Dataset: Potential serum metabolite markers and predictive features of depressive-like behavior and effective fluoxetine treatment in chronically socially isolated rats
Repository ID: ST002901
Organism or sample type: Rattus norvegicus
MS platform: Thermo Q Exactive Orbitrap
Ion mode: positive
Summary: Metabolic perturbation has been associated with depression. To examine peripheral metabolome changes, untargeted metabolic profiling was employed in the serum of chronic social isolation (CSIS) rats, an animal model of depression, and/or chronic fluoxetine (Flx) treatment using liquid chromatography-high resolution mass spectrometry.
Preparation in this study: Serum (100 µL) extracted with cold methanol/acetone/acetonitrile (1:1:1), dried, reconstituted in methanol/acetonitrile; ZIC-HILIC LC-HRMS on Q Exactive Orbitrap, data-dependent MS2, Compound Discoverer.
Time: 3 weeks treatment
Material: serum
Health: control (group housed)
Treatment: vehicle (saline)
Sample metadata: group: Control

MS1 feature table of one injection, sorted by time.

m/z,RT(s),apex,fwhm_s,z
777.5183,211,1.3e5,19,-
447.3809,211,1.1e5,16,-
194.1173,211,1.0e5,23,-
79.0503,211,1.0e5,23,-
416.1269,211,6.7e4,19,-
61.0418,214,1.4e6,16,-
103.0629,214,9.7e5,16,-
219.1737,214,5.8e5,29,1
270.3143,214,5.0e5,13,-
61.0445,214,4.7e5,16,-
207.0486,214,2.7e5,19,-
153.0657,214,8.1e4,26,-
612.4081,214,7.0e4,16,-
363.2086,217,1.5e6,13,1
165.0461,217,1.2e6,16,-
225.0811,217,1.1e6,13,-
665.1462,217,8.6e5,10,-
128.0617,217,8.6e5,16,-
165.0275,217,8.0e5,13,1
667.1432,217,7.0e5,13,-
153.0694,217,6.3e5,16,-
138.9942,217,5.0e5,16,-
154.0773,217,4.8e5,13,-
248.0830,217,4.3e5,13,-
227.0779,217,3.7e5,13,-
153.0274,217,3.3e5,16,-
168.0803,217,3.0e5,13,-
143.0851,217,2.6e5,13,-
143.0069,217,2.4e5,16,-
402.1297,217,2.3e5,16,-
172.0878,217,2.2e5,19,-
152.0616,217,1.8e5,13,-
196.0599,220,1.2e6,16,-
253.0478,220,7.8e5,19,-
151.0611,220,7.1e5,16,-
342.3352,220,6.7e5,10,-
272.2939,220,6.2e5,13,-
366.3353,220,3.8e5,23,-
134.0597,220,3.0e5,16,-
244.0269,220,2.7e5,13,-
244.1902,220,2.5e5,29,-
389.2241,220,1.6e5,23,-
445.2504,220,1.3e5,23,-
70.0651,220,7.7e4,23,-
214.2525,223,1.2e6,13,-
144.0652,223,5.0e5,23,-
123.0852,223,1.5e5,29,-
235.0891,223,1.1e5,19,-
64.5686,227,1.0e6,13,-
60.0446,227,5.5e5,29,-
61.0517,227,3.5e5,13,-
60.0440,227,2.7e5,16,-
244.2631,230,6.0e5,10,-
256.0908,230,5.4e5,13,-
221.0219,230,5.3e5,10,-
149.0706,230,2.6e5,20,-
131.0158,230,1.3e5,20,-
164.0524,233,1.5e6,13,-
152.0495,233,1.2e6,20,-
147.0914,233,9.3e5,13,-
224.1032,233,6.7e5,13,-
77.0376,233,6.7e5,13,-
257.1124,233,4.3e5,17,-
103.0531,233,4.1e5,13,-
220.1029,233,3.8e5,13,-
79.0532,233,2.5e5,13,-
126.0548,233,2.2e5,23,-
65.0378,233,1.5e5,16,-
162.0548,233,1.5e5,26,-
77.0365,233,1.3e5,23,-
286.1025,237,7.0e5,10,-
105.0689,237,5.1e5,13,-
191.0628,237,4.4e5,16,-
269.0950,237,3.5e5,36,-
121.0878,237,1.9e5,13,-
186.0755,237,1.0e5,17,-
83.0521,237,8.4e4,36,-
112.0503,240,6.7e5,23,-
90.0548,240,6.6e5,107,-
122.0962,240,3.1e5,23,-
393.2193,240,2.3e5,10,-
83.0510,240,9.1e4,33,-
237.1052,243,1.6e6,19,-
165.0099,243,1.6e6,23,-
189.0462,243,1.5e6,13,-
240.0830,243,1.4e6,10,-
240.0858,243,1.2e6,13,-
128.0618,243,1.1e6,23,-
165.0462,243,1.0e6,13,-
151.0306,243,9.3e5,16,-
115.0535,243,8.7e5,20,-
60.0230,243,6.4e5,13,-
240.0791,243,5.9e5,16,-
140.0259,243,5.1e5,13,-
191.0431,243,4.7e5,13,-
153.0695,243,4.5e5,13,-
167.0069,243,3.7e5,16,-
168.0805,243,3.4e5,13,-
154.0774,243,3.1e5,13,-
305.1313,243,2.8e5,13,-
